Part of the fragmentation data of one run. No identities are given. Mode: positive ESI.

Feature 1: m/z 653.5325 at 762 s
mz <- c(90.9771, 111.0809, 117.0890, 125.0667, 147.1260, 150.0941, 151.1148, 163.1530, 175.1313, 187.1118, 255.1544, 255.2311, 256.2352, 257.2342, 283.2676, 307.2587, 310.2832, 314.2548, 317.1872, 331.9488, 337.1067, 338.1072, 347.0190, 447.2959, 458.2934, 651.5497, 651.9563, 653.5315)
ab <- c(35, 28, 30, 18, 18, 18, 28, 16, 15, 18, 19, 38, 33, 19, 54, 22, 21, 20, 16, 16, 84, 61, 19, 23, 18, 69, 19, 1000)

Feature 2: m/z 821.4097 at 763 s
mz <- c(90.0989, 117.0932, 160.0692, 161.0848, 207.0949, 215.1406, 217.1578, 217.1889, 221.1460, 233.1740, 289.2085, 291.2159, 309.2743, 405.2700, 425.3799, 426.3848, 427.3080, 447.3029, 496.4156, 505.3263, 565.4485, 574.3801, 589.4287, 685.4350, 685.4877, 686.4404, 819.5825, 819.6564)
ab <- c(84, 77, 78, 81, 84, 112, 102, 130, 85, 97, 78, 147, 84, 81, 142, 83, 82, 87, 90, 89, 90, 88, 81, 1000, 153, 437, 145, 222)

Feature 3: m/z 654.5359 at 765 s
mz <- c(89.0749, 99.0780, 117.0891, 153.1607, 165.1202, 175.1302, 195.1104, 207.1745, 226.9456, 278.1872, 283.2626, 284.2663, 307.2652, 309.2799, 315.2432, 317.1732, 337.1046, 338.1098, 343.2273, 356.1282, 369.2405, 372.2452, 617.4416, 651.4844, 651.5510, 652.4729, 652.5572, 654.5336)
ab <- c(48, 44, 42, 60, 41, 160, 59, 56, 69, 43, 52, 47, 106, 114, 44, 124, 451, 168, 110, 40, 52, 41, 43, 57, 189, 44, 67, 1000)

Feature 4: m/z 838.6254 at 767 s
mz <- c(117.0900, 159.1212, 173.0737, 175.1310, 178.1312, 186.1243, 215.1486, 226.9455, 233.1709, 283.2647, 291.2147, 311.2927, 355.3300, 361.2404, 362.9223, 389.2523, 390.2507, 553.3425, 554.3697, 556.4238, 612.4141, 679.4908, 737.4962, 795.5368, 835.6287, 835.6908, 836.9034, 838.6346)
ab <- c(205, 108, 122, 99, 163, 105, 161, 122, 149, 222, 103, 643, 100, 99, 113, 236, 123, 99, 133, 102, 114, 107, 258, 149, 127, 154, 99, 1000)

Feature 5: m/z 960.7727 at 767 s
mz <- c(117.0907, 151.1100, 155.1060, 163.1082, 177.1103, 190.1313, 203.0518, 207.1261, 212.2036, 226.9522, 264.2272, 289.1199, 293.1357, 301.1745, 309.2764, 310.2813, 421.2966, 445.8194, 456.3467, 499.3070, 605.4090, 623.4615, 657.5598, 889.6899, 894.7067, 957.7048, 957.7476, 960.7729)
ab <- c(59, 83, 67, 49, 49, 48, 63, 50, 54, 62, 48, 52, 49, 51, 1000, 88, 49, 49, 56, 52, 60, 47, 72, 48, 85, 76, 96, 379)

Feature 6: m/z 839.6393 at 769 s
mz <- c(115.0782, 117.0939, 157.1232, 175.1321, 176.1194, 185.1298, 207.1429, 233.1774, 233.2173, 273.2032, 291.2217, 311.2968, 342.2104, 421.3018, 430.9140, 451.9979, 456.3405, 505.8433, 514.3428, 642.4285, 680.6055, 704.6293, 706.6147, 836.7084, 836.7681, 837.6233, 837.7284, 839.6353)
ab <- c(126, 158, 166, 285, 147, 177, 133, 264, 113, 115, 194, 180, 117, 111, 230, 117, 154, 121, 112, 128, 216, 155, 243, 318, 144, 315, 309, 1000)

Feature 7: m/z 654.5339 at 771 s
mz <- c(87.0541, 121.1005, 123.1132, 147.0176, 152.1088, 163.1510, 165.0921, 256.2444, 259.0867, 264.2666, 283.2574, 307.2075, 308.2622, 309.2748, 317.1736, 337.1023, 338.1106, 343.2269, 344.2342, 355.2687, 367.2639, 369.2410, 400.2833, 451.0598, 563.3655, 651.5463, 652.5443, 654.5333)
ab <- c(114, 89, 82, 84, 72, 72, 78, 85, 108, 130, 212, 88, 84, 418, 101, 919, 637, 83, 117, 84, 93, 83, 91, 73, 92, 193, 186, 1000)

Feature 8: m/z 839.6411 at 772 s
mz <- c(109.0657, 115.0780, 123.1151, 157.1018, 157.1208, 183.1177, 232.1077, 239.1463, 243.1616, 247.8314, 283.2653, 289.1855, 311.2962, 312.2912, 362.9272, 409.2797, 438.2868, 496.3421, 563.3813, 706.6411, 719.9851, 795.5373, 835.6677, 836.6083, 836.6480, 837.6212, 837.6774, 839.6443)
ab <- c(88, 130, 88, 121, 105, 85, 85, 103, 85, 94, 100, 85, 273, 116, 85, 85, 85, 112, 97, 103, 85, 167, 139, 95, 154, 227, 154, 1000)

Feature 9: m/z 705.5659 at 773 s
mz <- c(87.0444, 110.1018, 226.9509, 229.2088, 233.1520, 265.1960, 267.1516, 283.2584, 284.2644, 308.2593, 311.2960, 312.2923, 321.2191, 358.2662, 365.1340, 366.1354, 395.2539, 525.3555, 551.3226, 607.4006, 621.4489, 639.4810, 663.4449, 664.4612, 687.1390, 702.5404, 703.5489, 705.5645)
ab <- c(104, 106, 183, 114, 132, 103, 110, 139, 159, 135, 171, 193, 114, 112, 1000, 150, 174, 142, 200, 186, 107, 105, 203, 115, 133, 123, 185, 724)

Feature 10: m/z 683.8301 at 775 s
mz <- c(99.0806, 115.0765, 117.0916, 157.1211, 175.1324, 215.1439, 233.1750, 244.1669, 291.2194, 302.2092, 371.2423, 389.2500, 438.2851, 447.2937, 448.2977, 496.3297, 505.3347, 551.3187, 563.3715, 607.3893, 608.3937, 621.4152, 663.4518, 664.4558, 665.4581, 666.6364, 679.4619, 680.4612)
ab <- c(289, 315, 841, 342, 1000, 295, 679, 232, 337, 205, 183, 476, 295, 597, 235, 239, 524, 305, 369, 543, 443, 373, 694, 887, 223, 201, 547, 354)

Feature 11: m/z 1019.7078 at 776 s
mz <- c(102.0995, 117.0972, 157.1260, 175.1361, 215.1629, 231.1653, 233.1817, 302.2116, 302.7118, 311.2441, 331.2411, 369.7529, 389.2499, 389.2794, 427.2666, 476.3499, 622.4395, 737.4922, 853.5825, 856.6122, 911.6093, 913.6422, 1016.2217, 1016.7278, 1017.2402, 1017.7327, 1018.1679, 1019.7061)
ab <- c(126, 103, 141, 165, 130, 109, 146, 130, 145, 119, 128, 93, 207, 173, 96, 104, 168, 135, 233, 116, 95, 95, 295, 1000, 716, 668, 124, 572)

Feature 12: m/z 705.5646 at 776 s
mz <- c(133.0827, 139.0695, 158.9597, 216.9218, 223.0635, 226.9541, 255.2367, 266.9933, 267.1497, 269.2434, 283.2623, 284.2656, 309.2784, 311.2950, 335.1707, 354.3556, 365.1336, 366.1384, 395.2955, 397.3746, 495.2617, 641.4536, 685.4276, 686.7983, 687.1593, 702.5336, 703.5569, 705.5633)
ab <- c(104, 106, 128, 98, 96, 299, 106, 101, 136, 131, 245, 104, 164, 219, 108, 104, 709, 131, 150, 121, 305, 113, 139, 126, 103, 103, 250, 1000)

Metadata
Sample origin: Homo sapiens
Mass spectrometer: maXis
Study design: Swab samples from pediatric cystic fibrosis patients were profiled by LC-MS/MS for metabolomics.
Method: maXis LC-MS/MS
Clinical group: pediatric cystic fibrosis
Project: Pediatric CF samples
Tags: Cystic fibrosis, pediatric
